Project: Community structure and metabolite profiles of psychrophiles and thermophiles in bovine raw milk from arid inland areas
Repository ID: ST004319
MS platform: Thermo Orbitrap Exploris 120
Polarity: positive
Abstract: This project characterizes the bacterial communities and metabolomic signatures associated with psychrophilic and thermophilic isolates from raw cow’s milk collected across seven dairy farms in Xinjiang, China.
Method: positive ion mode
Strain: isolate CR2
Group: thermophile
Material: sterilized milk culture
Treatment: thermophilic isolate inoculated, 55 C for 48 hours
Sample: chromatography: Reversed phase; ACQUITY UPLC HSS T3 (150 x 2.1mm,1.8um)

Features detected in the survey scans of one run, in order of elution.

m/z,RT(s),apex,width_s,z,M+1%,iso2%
392.3143,359,6.9e4,5,-,-,-
762.5276,359,5.8e4,7,-,-,-
510.3082,359,4.0e5,3,1,28,-
537.2454,359,1.4e5,3,-,-,-
186.1854,359,1.3e5,2,-,-,-
398.8286,359,1.1e5,4,-,-,-
421.2569,359,6.9e4,3,-,-,-
671.2893,359,6.6e4,2,-,-,-
465.2859,359,6.3e4,2,-,-,-
392.8429,359,6.1e4,5,-,-,-
452.2780,360,1.7e5,3,-,-,-
234.1623,360,1.4e5,3,-,-,-
632.4371,360,1.1e5,17,-,-,-
548.3380,360,9.1e4,24,-,-,-
448.8368,360,8.6e4,3,-,-,-
290.2847,360,7.7e4,4,-,-,-
316.6307,360,7.6e4,1,-,-,-
408.2369,360,2.3e5,10,-,-,-
377.2305,360,1.5e5,3,-,-,-
425.2508,360,7.9e4,2,-,-,-
316.1309,360,6.9e4,2,-,-,-
626.3845,360,6.5e4,7,-,-,-
443.2068,360,5.7e4,3,-,-,-
277.2165,360,3.3e5,3,-,-,-
301.1075,360,2.6e5,3,1,20,-
426.3220,360,2.1e5,3,2,58,-
257.1152,360,1.6e5,3,-,-,-
538.3393,360,1.2e5,4,-,-,-
423.1806,360,9.0e4,6,-,-,-
632.3419,360,6.9e4,2,-,-,-
356.3164,360,6.1e4,1,-,-,-
282.3160,360,6.0e4,3,-,-,-
599.4105,361,5.5e5,3,1,47,12
398.3267,361,2.1e5,4,-,-,-
402.3585,361,4.2e5,2,1,28,-
344.2801,361,1.2e5,3,-,-,-
313.3301,361,1.2e5,9,-,-,-
300.2902,361,9.9e4,4,-,-,-
367.3330,361,7.1e4,1,-,-,-
795.6474,361,5.9e4,3,-,-,-
219.1746,361,1.9e5,3,-,-,-
715.4760,361,1.9e5,3,1,51,-
334.3109,361,9.2e4,3,-,-,-
285.2043,361,8.7e4,3,-,-,-
278.2483,361,7.9e4,4,-,-,-
546.3579,361,7.0e4,8,-,-,-
737.4580,361,4.2e5,2,1,38,-
343.2272,361,3.1e5,2,1,26,-
258.2795,361,9.1e4,14,-,-,-
377.8186,362,9.9e4,3,-,-,-
268.3003,362,7.7e4,3,-,-,-
407.8482,362,7.2e4,4,-,-,-
342.3371,362,1.8e5,4,1,25,-
333.2043,362,1.7e5,3,-,-,-
349.1990,362,1.4e5,2,-,-,-
647.3909,362,1.2e5,4,1,40,-
379.2465,362,9.5e4,6,-,-,-
314.3424,362,7.8e4,3,-,-,-
320.2589,362,6.6e4,3,-,-,-
526.4321,362,6.3e4,12,-,-,-
270.2431,362,5.9e4,6,-,-,-
344.3528,362,4.0e5,3,1,27,-
358.3687,362,1.8e5,4,-,-,-
311.2222,362,1.6e5,5,-,-,-
277.1800,362,1.5e5,3,-,-,-
295.1907,362,7.8e4,2,-,-,-
625.4076,362,7.3e4,3,-,-,-
338.2693,362,7.0e4,1,-,-,-
123.0918,362,6.2e4,6,-,-,-
321.2419,362,6.1e4,10,-,-,-
129.1275,363,1.9e5,2,-,-,-
749.5218,363,1.7e5,2,1,37,-
332.3318,363,4.3e5,3,1,21,-
354.3009,363,4.1e5,3,2,59,-
374.3423,363,1.2e5,19,-,-,-
339.2534,363,9.2e4,6,-,-,-
111.1169,363,1.1e5,4,-,-,-
244.2274,363,9.3e4,3,-,-,-
811.6037,363,6.3e4,2,-,-,-
526.2920,364,6.8e4,5,-,-,-
440.2780,364,6.2e4,4,-,-,-
518.3764,364,6.0e4,5,-,-,-
334.2747,364,3.2e5,5,-,-,-
331.1888,364,1.5e5,3,-,-,-
392.2704,364,6.8e4,12,-,-,-
686.4121,364,6.6e4,4,-,-,-
104.1071,364,6.1e4,10,-,-,-
639.2172,364,6.1e4,5,-,-,-
421.2129,364,3.3e5,7,1,32,-
218.1906,364,2.1e5,4,-,-,-
408.2726,364,1.8e5,5,1,28,-
637.4654,364,1.7e5,3,1,38,-
441.2275,364,1.0e5,12,-,-,-
342.3736,364,7.3e4,12,-,-,-
235.1332,365,4.1e5,3,1,18,-
396.2175,365,9.4e4,11,-,-,-
548.3716,365,7.5e4,7,-,-,-
407.3325,365,6.7e4,17,-,-,-
209.1539,365,5.9e4,10,-,-,-
437.3420,365,2.1e5,2,-,-,-
275.2009,365,1.4e5,3,-,-,-
455.3531,365,1.2e5,3,-,-,-
659.4473,365,1.1e5,3,-,-,-
335.2783,365,8.7e4,4,-,-,-
283.2062,365,7.9e4,1,-,-,-
227.2009,365,2.2e5,3,-,-,-
249.1831,365,1.7e5,2,-,-,-
397.2014,365,1.2e5,6,-,-,-
315.1210,365,1.1e5,2,-,-,-
502.2953,365,2.6e5,12,1,40,-
283.2636,365,1.4e5,14,-,-,-
372.3479,365,1.2e5,3,-,-,-
218.1542,365,1.0e5,2,-,-,-
608.3938,365,1.0e5,18,-,-,-
354.3373,365,8.5e4,5,-,-,-
356.3893,365,8.3e4,3,-,-,-
692.4509,365,7.5e4,8,-,-,-
426.2002,365,7.0e4,8,-,-,-
702.2485,365,6.2e4,3,-,-,-
330.3008,366,2.9e5,3,1,23,-
829.3475,366,2.7e5,2,1,37,-
239.6648,366,2.7e5,2,2,35,-
518.4061,366,2.0e5,2,1,36,-
824.3921,366,1.8e5,3,1,45,-
245.0480,366,9.1e4,2,-,-,-
361.1076,366,8.6e4,2,-,-,-
852.4234,366,7.6e4,1,-,-,-
504.3055,366,1.7e5,12,-,-,-
170.0967,366,1.3e5,5,-,-,-
123.0806,366,1.3e5,2,-,-,-
449.3718,366,9.6e4,2,-,-,-
317.2109,366,6.1e4,6,-,-,-
149.0598,366,2.7e5,2,-,-,-
423.1997,366,2.1e5,5,-,-,-
331.3405,366,1.0e5,3,-,-,-
284.3316,367,4.2e5,4,1,22,-
909.5406,367,1.3e5,25,-,-,-
349.2736,367,7.6e4,2,-,-,-
438.3198,367,7.3e4,5,-,-,-
269.1750,367,7.0e4,2,-,-,-
244.1911,367,6.1e4,3,-,-,-
231.1243,367,5.8e4,7,-,-,-
817.6527,367,5.8e4,6,-,-,-
707.3922,367,3.4e5,13,-,-,-
337.1055,367,1.5e5,2,-,-,-
341.1957,367,7.7e4,4,-,-,-
416.3373,367,7.4e4,2,-,-,-
652.3697,367,6.5e4,17,-,-,-
616.4022,367,5.8e4,2,-,-,-
836.5383,367,3.5e5,48,-,-,-
418.2444,367,1.5e5,5,-,-,-
399.8504,367,1.2e5,15,-,-,-
446.2754,367,7.6e4,4,-,-,-
495.3004,367,7.6e4,8,-,-,-
811.6044,367,7.2e4,5,-,-,-
704.5220,367,6.4e4,8,-,-,-
505.3097,367,6.0e4,3,-,-,-
393.2616,367,1.3e5,3,-,-,-
520.3398,367,6.6e4,8,-,-,-
626.3850,367,6.1e4,4,-,-,-
327.0086,368,8.9e4,4,-,-,-
235.1695,368,8.6e4,11,-,-,-
259.2061,368,7.2e4,2,-,-,-
402.3948,368,7.1e4,3,-,-,-
630.4164,368,6.1e4,8,-,-,-
708.3962,368,1.7e5,14,-,-,-
329.0059,368,8.7e4,6,-,-,-
315.1954,368,7.4e4,7,-,-,-
824.6549,368,6.0e4,6,-,-,-
229.1995,368,5.9e4,3,-,-,-
312.3630,368,1.8e5,3,-,-,-
111.1170,368,1.7e5,3,-,-,-
213.1490,368,1.1e5,2,-,-,-
760.5122,368,6.0e4,17,-,-,-
583.4155,369,4.1e5,4,1,42,-
302.2694,369,1.4e5,2,-,-,-
181.1226,369,8.8e4,6,-,-,-
445.3410,369,7.0e4,2,-,-,-
423.3613,369,6.6e4,3,-,-,-
199.1696,369,1.5e5,3,-,-,-
380.1502,369,9.0e4,3,-,-,-
385.3492,369,8.9e4,27,-,-,-
223.1696,369,7.2e4,3,-,-,-
367.2470,369,5.7e4,3,-,-,-
423.3988,369,6.0e4,4,-,-,-
296.2588,369,6.0e4,2,-,-,-
507.2968,369,2.9e5,3,1,41,-
529.2793,369,2.3e5,3,1,43,-
509.2355,369,1.7e5,3,-,-,-
504.2810,369,1.3e5,3,-,-,-
325.2169,369,9.7e4,6,-,-,-
726.4631,369,8.6e4,8,-,-,-
831.4234,369,8.4e4,5,-,-,-
919.7378,369,7.0e4,13,-,-,-
262.1804,369,6.8e4,18,-,-,-
511.3597,370,1.1e5,15,-,-,-
103.9557,370,7.9e4,6,-,-,-
916.7095,370,7.5e4,12,-,-,-
406.2021,370,6.9e4,11,-,-,-
620.4927,370,6.4e4,4,-,-,-
